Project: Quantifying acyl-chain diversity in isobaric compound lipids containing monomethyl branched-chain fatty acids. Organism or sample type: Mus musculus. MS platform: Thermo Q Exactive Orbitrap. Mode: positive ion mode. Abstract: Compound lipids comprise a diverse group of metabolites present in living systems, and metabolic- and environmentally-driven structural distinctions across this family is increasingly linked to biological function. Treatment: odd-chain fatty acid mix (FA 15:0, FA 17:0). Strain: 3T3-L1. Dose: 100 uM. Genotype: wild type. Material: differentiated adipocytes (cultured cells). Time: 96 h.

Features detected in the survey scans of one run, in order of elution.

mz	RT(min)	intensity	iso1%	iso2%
753.7494	23.86	3.6e5	-	-
779.5987	23.86	3.5e5	-	-
799.6209	23.88	2.4e6	50	15
1518.2897	23.88	1.1e6	98	-
778.7507	23.88	1.0e6	55	-
479.4089	23.88	1.0e6	41	-
773.6053	23.88	9.3e5	63	20
505.4247	23.88	6.0e5	-	-
467.4090	23.88	5.5e5	32	-
1492.2754	23.88	5.4e5	88	42
866.7791	23.88	4.2e5	48	-
761.6648	23.88	3.9e5	-	-
918.7535	23.89	9.2e5	76	-
859.6789	23.89	6.1e5	66	-
563.5029	23.89	5.6e5	52	-
796.7370	23.91	1.2e6	62	16
783.7221	23.91	6.1e5	26	-
453.3932	23.91	5.5e5	38	-
841.6047	23.91	3.7e5	-	-
261.1481	23.92	5.9e5	-	-
731.6156	23.93	1.3e6	56	14
835.6780	23.98	2.8e6	64	17
886.7850	23.98	9.8e5	54	-
900.8024	23.98	9.1e5	-	-
914.8165	23.98	6.2e5	58	23
480.3950	23.98	5.5e5	-	-
889.6670	23.98	4.6e5	63	-
912.8011	23.98	4.6e5	68	-
873.6936	23.99	2.8e6	57	28
209.0806	23.99	1.0e6	-	-
899.7088	23.99	9.8e5	59	44
924.8006	23.99	6.8e5	71	-
938.8166	23.99	5.8e5	86	30
898.7818	23.99	5.6e5	55	-
851.6527	23.99	5.2e5	40	-
910.7870	23.99	4.9e5	61	-
952.8314	23.99	4.3e5	66	-
413.2657	24.01	3.1e6	29	-
847.6779	24.01	1.6e6	65	27
280.1619	24.01	1.0e6	-	-
852.7645	24.01	3.8e5	-	-
911.7076	24.05	6.2e5	71	-
891.6693	24.05	4.8e5	-	-
1624.3685	24.08	3.4e6	109	79
885.6932	24.08	1.7e6	64	-
311.2574	24.09	7.1e5	-	-
801.6955	24.11	2.0e6	56	-
204.6792	24.11	1.0e6	-	-
1598.3520	24.12	2.7e6	105	68
204.9301	24.12	4.7e5	-	-
237.2208	24.13	6.1e5	-	-
1572.3354	24.15	2.3e6	149	90
533.4562	24.15	1.5e6	39	-
775.6811	24.15	1.3e6	-	-
561.4873	24.15	7.6e5	-	-
1546.3191	24.16	2.0e6	114	63
575.5025	24.16	1.8e6	41	-
493.4243	24.18	3.6e6	38	-
813.6369	24.18	2.6e6	60	21
787.6223	24.18	1.2e6	-	-
628.3745	24.18	4.9e5	-	-
523.4726	24.19	1.7e6	48	-
507.4400	24.19	1.6e6	41	-
873.6938	24.19	1.4e6	67	-
776.6836	24.19	8.6e5	-	-
899.7086	24.19	7.1e5	-	-
481.4245	24.19	6.5e5	-	-
914.8160	24.21	2.3e6	67	-
811.7560	24.21	1.2e6	32	-
835.6779	24.21	7.5e5	-	-
800.6724	24.21	7.2e5	-	-
480.3951	24.21	5.2e5	-	-
809.6633	24.21	5.1e5	-	-
906.8119	24.21	4.1e5	-	-
467.4089	24.22	1.4e6	-	-
745.6307	24.22	1.1e6	52	-
573.4868	24.22	9.3e5	53	-
1520.3028	24.22	6.5e5	-	-
880.7933	24.23	7.8e5	-	-
810.7519	24.25	2.2e6	-	-
854.7798	24.25	8.8e5	63	-
847.6789	24.25	3.4e5	-	-
797.7409	24.26	7.6e5	-	-
944.7689	24.26	4.5e5	-	-
435.3212	24.26	4.0e5	-	-
900.8008	24.28	1.8e6	67	-
886.7876	24.28	1.5e6	62	-
928.8314	24.28	1.2e6	83	30
865.6678	24.29	8.9e5	66	24
911.7787	24.29	5.4e5	-	-
551.5028	24.29	5.3e5	-	-
465.3764	24.31	1.7e6	18	-
746.5691	24.31	1.2e6	-	-
912.7984	24.31	7.1e5	70	-
866.7767	24.31	6.9e5	49	-
908.7694	24.32	3.0e6	-	-
861.6933	24.32	2.2e6	53	-
413.2656	24.32	1.8e6	32	-
450.3571	24.32	1.8e6	36	-
913.7257	24.32	4.2e5	-	-
